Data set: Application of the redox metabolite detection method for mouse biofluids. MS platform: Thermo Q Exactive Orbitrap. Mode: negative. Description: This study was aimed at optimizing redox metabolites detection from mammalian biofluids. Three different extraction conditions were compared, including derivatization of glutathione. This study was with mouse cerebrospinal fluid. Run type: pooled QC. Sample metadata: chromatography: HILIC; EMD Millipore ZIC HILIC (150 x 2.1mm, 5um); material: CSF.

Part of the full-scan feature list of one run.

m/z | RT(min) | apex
824.912 | 3.52 | 2.2e5
295.964 | 3.52 | 1.2e5
80.980 | 3.52 | 1.0e5
135.030 | 3.54 | 3.9e5
105.022 | 3.54 | 2.9e5
95.014 | 3.54 | 2.0e5
242.221 | 3.54 | 8.5e4
261.958 | 3.56 | 3.5e5
153.988 | 3.57 | 4.1e5
531.943 | 3.57 | 2.2e5
335.946 | 3.57 | 1.4e5
662.125 | 3.57 | 1.4e5
343.968 | 3.57 | 1.2e5
383.951 | 3.57 | 1.2e5
689.155 | 3.57 | 1.1e5
618.956 | 3.57 | 1.0e5
150.002 | 3.59 | 3.3e5
99.009 | 3.59 | 2.0e5
258.998 | 3.61 | 1.2e5
339.200 | 3.62 | 3.9e5
257.955 | 3.62 | 3.6e5
394.916 | 3.62 | 2.9e5
395.022 | 3.62 | 2.6e5
273.985 | 3.62 | 1.8e5
260.970 | 3.62 | 1.6e5
258.015 | 3.66 | 4.1e5
154.996 | 3.66 | 4.0e5
257.935 | 3.66 | 3.3e5
353.974 | 3.66 | 2.8e5
259.965 | 3.71 | 4.0e5
141.985 | 3.71 | 3.9e5
258.484 | 3.95 | 2.2e5
78.906 | 4.25 | 4.2e5
282.252 | 4.30 | 2.7e5
345.001 | 4.30 | 2.6e5
171.139 | 4.32 | 3.9e5
257.943 | 4.32 | 1.9e5
183.971 | 4.35 | 3.1e5
257.955 | 4.35 | 2.9e5
257.873 | 4.35 | 2.5e5
290.991 | 4.35 | 1.8e5
394.893 | 4.35 | 1.3e5
584.977 | 4.37 | 3.3e5
506.948 | 4.37 | 3.3e5
353.974 | 4.37 | 1.7e5
244.007 | 4.37 | 1.5e5
417.950 | 4.37 | 1.5e5
394.916 | 4.37 | 1.5e5
286.919 | 4.37 | 1.3e5
291.974 | 4.40 | 3.4e5
372.957 | 4.40 | 1.6e5
395.179 | 4.40 | 1.4e5
258.088 | 4.40 | 1.3e5
260.969 | 4.40 | 1.3e5
284.268 | 4.40 | 1.2e5
384.961 | 4.40 | 1.1e5
661.122 | 4.42 | 2.3e5
335.017 | 4.42 | 1.4e5
185.009 | 4.42 | 1.2e5
233.155 | 4.42 | 1.1e5
170.010 | 4.45 | 1.9e5
594.979 | 4.45 | 1.6e5
343.968 | 4.45 | 1.5e5
262.977 | 4.45 | 1.2e5
267.233 | 4.45 | 1.2e5
249.149 | 4.45 | 7.1e4
165.019 | 4.47 | 2.2e5
306.019 | 4.47 | 1.4e5
123.986 | 4.47 | 1.2e5
280.236 | 4.47 | 8.1e4
228.996 | 4.47 | 7.7e4
399.960 | 4.47 | 6.3e4
352.991 | 4.50 | 1.5e5
394.757 | 4.50 | 1.3e5
383.968 | 4.50 | 1.1e5
815.923 | 4.50 | 8.8e4
662.125 | 4.50 | 7.5e4
257.934 | 4.50 | 7.4e4
213.186 | 4.50 | 7.3e4
279.233 | 4.52 | 3.2e5
80.965 | 4.52 | 2.3e5
95.980 | 4.52 | 1.9e5
73.029 | 4.52 | 1.2e5
198.002 | 4.52 | 9.2e4
340.203 | 4.52 | 8.3e4
345.001 | 4.52 | 7.7e4
456.940 | 4.52 | 5.2e4
428.933 | 4.54 | 2.0e5
93.035 | 4.54 | 2.0e5
115.040 | 4.54 | 1.3e5
239.060 | 4.54 | 8.8e4
122.025 | 4.54 | 8.7e4
394.877 | 4.54 | 8.7e4
239.202 | 4.54 | 7.4e4
205.974 | 4.54 | 6.9e4
227.071 | 4.54 | 6.7e4
532.946 | 4.54 | 6.1e4
258.029 | 4.54 | 6.0e4
179.995 | 4.54 | 6.0e4
145.051 | 4.54 | 5.8e4
261.989 | 4.54 | 4.4e4
306.967 | 4.56 | 1.3e5
395.022 | 4.56 | 6.2e4
220.179 | 4.57 | 3.0e5
707.144 | 4.57 | 1.1e5
242.221 | 4.57 | 9.3e4
198.977 | 4.57 | 8.5e4
142.015 | 4.57 | 5.9e4
418.942 | 4.57 | 5.7e4
561.992 | 4.57 | 3.7e4
322.988 | 4.59 | 7.1e4
287.040 | 4.59 | 6.3e4
258.011 | 4.59 | 6.2e4
250.145 | 4.59 | 5.5e4
277.017 | 4.61 | 5.0e4
123.009 | 4.62 | 1.1e5
247.011 | 4.62 | 5.1e4
199.018 | 4.64 | 2.9e5
139.985 | 4.64 | 8.5e4
243.985 | 4.64 | 5.8e4
112.052 | 4.67 | 1.1e5
153.992 | 4.69 | 3.8e5
760.968 | 4.69 | 3.8e5
273.998 | 4.69 | 2.1e5
297.047 | 4.69 | 1.4e5
395.995 | 4.69 | 1.3e5
185.155 | 4.69 | 8.5e4
197.977 | 4.69 | 7.9e4
166.018 | 4.69 | 7.8e4
154.996 | 4.69 | 7.8e4
229.010 | 4.69 | 7.6e4
84.331 | 4.69 | 7.5e4
87.995 | 4.69 | 7.2e4
316.040 | 4.69 | 7.0e4
114.936 | 4.69 | 7.0e4
163.062 | 4.69 | 6.8e4
91.773 | 4.69 | 5.7e4
365.975 | 4.69 | 5.0e4
629.150 | 4.69 | 4.7e4
277.009 | 4.72 | 3.8e5
427.940 | 4.72 | 2.6e5
834.905 | 4.72 | 1.7e5
277.019 | 4.72 | 1.2e5
202.036 | 4.72 | 1.2e5
173.009 | 4.72 | 1.0e5
71.014 | 4.72 | 9.6e4
200.010 | 4.72 | 9.5e4
292.964 | 4.72 | 8.5e4
394.916 | 4.72 | 8.0e4
84.331 | 4.72 | 7.3e4
108.004 | 4.72 | 6.0e4
309.174 | 4.72 | 5.4e4
260.970 | 4.72 | 5.1e4
322.988 | 4.72 | 3.9e4
257.240 | 4.72 | 3.8e4
321.019 | 4.74 | 4.5e4
126.986 | 4.74 | 2.5e5
186.041 | 4.74 | 2.5e5
319.003 | 4.74 | 2.4e5
293.176 | 4.74 | 1.9e5
181.051 | 4.74 | 1.7e5
95.014 | 4.74 | 1.4e5
780.951 | 4.74 | 1.3e5
246.018 | 4.74 | 1.0e5
254.221 | 4.74 | 8.9e4
135.945 | 4.74 | 8.7e4
707.145 | 4.74 | 7.5e4
98.025 | 4.74 | 7.3e4
179.989 | 4.74 | 7.3e4
177.979 | 4.74 | 6.8e4
244.007 | 4.74 | 5.6e4
384.975 | 4.76 | 1.2e5
170.020 | 4.77 | 2.9e5
168.082 | 4.77 | 1.7e5
196.040 | 4.77 | 1.6e5
264.160 | 4.77 | 1.1e5
231.012 | 4.77 | 7.3e4
266.151 | 4.77 | 5.7e4
235.121 | 4.79 | 8.5e4
214.009 | 4.79 | 5.5e4
499.971 | 4.79 | 5.2e4
298.047 | 4.79 | 4.7e4
367.358 | 4.79 | 3.5e4
258.010 | 4.81 | 5.4e4
151.040 | 4.82 | 1.7e5
297.153 | 4.82 | 1.4e5
594.979 | 4.82 | 1.2e5
229.958 | 4.82 | 1.0e5
339.084 | 4.82 | 9.3e4
365.992 | 4.82 | 8.8e4
257.959 | 4.82 | 8.7e4
154.087 | 4.82 | 8.4e4
126.968 | 4.82 | 7.7e4
114.936 | 4.82 | 7.5e4
395.022 | 4.82 | 6.3e4
835.907 | 4.82 | 6.3e4
234.969 | 4.82 | 6.3e4
271.035 | 4.82 | 5.8e4
327.181 | 4.82 | 5.3e4
693.128 | 4.82 | 4.7e4
